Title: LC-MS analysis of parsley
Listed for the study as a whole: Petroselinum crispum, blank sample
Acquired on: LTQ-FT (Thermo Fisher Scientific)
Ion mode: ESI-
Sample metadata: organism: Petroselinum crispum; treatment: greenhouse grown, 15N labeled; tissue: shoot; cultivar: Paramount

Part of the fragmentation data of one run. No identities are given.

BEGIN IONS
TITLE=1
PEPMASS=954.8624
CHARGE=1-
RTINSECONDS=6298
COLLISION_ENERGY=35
938.774 100
700.653 54
699.652 21
END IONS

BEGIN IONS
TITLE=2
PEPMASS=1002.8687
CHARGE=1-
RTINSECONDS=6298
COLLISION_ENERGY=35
886.682 100
707.404 84
922.986 55
998.992 50
784.172 48
491.398 35
958.875 31
697.419 27
916.820 22
646.412 22
675.817 22
997.254 20
791.496 20
901.011 16
659.497 15
897.542 14
940.634 13
984.971 12
END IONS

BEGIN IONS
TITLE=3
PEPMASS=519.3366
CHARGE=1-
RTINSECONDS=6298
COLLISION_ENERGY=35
501.425 100
502.483 38
475.331 35
503.414 34
504.387 16
265.102 13
476.398 11
471.439 4
477.480 2
266.118 2
463.335 1
472.445 1
262.960 1
END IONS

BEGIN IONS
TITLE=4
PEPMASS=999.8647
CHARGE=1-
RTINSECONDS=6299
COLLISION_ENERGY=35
982.660 100
983.481 74
816.677 41
403.391 36
836.482 29
964.888 21
585.487 21
687.990 17
422.831 14
980.819 14
738.700 12
END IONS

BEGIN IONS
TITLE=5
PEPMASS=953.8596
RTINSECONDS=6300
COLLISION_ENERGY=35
937.861 100
699.571 71
END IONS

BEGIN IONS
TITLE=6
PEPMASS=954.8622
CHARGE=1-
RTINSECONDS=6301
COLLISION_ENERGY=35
938.835 100
700.714 70
699.744 28
937.091 1
END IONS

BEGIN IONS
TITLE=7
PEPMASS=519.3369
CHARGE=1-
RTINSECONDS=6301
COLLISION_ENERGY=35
501.382 100
502.417 42
475.392 40
503.377 40
265.047 17
504.400 16
476.330 13
266.067 3
471.374 3
477.511 3
249.111 2
491.278 1
459.417 1
465.386 1
END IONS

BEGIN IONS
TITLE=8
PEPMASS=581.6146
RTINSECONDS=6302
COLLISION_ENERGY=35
537.414 100
467.310 86
491.168 42
546.558 33
401.387 33
549.738 30
325.722 28
545.330 20
END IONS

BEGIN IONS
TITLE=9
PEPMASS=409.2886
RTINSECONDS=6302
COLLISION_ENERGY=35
391.242 100
152.162 36
365.287 35
343.057 19
351.278 13
389.239 13
END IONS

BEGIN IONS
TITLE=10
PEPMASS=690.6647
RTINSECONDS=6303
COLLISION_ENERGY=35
618.373 100
533.537 46
672.384 42
END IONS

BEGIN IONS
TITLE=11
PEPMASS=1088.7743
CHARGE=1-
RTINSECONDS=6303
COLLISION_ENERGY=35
1042.439 100
758.403 32
712.515 30
757.418 7
END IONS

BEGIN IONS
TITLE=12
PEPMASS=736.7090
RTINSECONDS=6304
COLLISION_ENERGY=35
720.515 100
690.291 68
678.531 32
648.214 29
677.704 24
END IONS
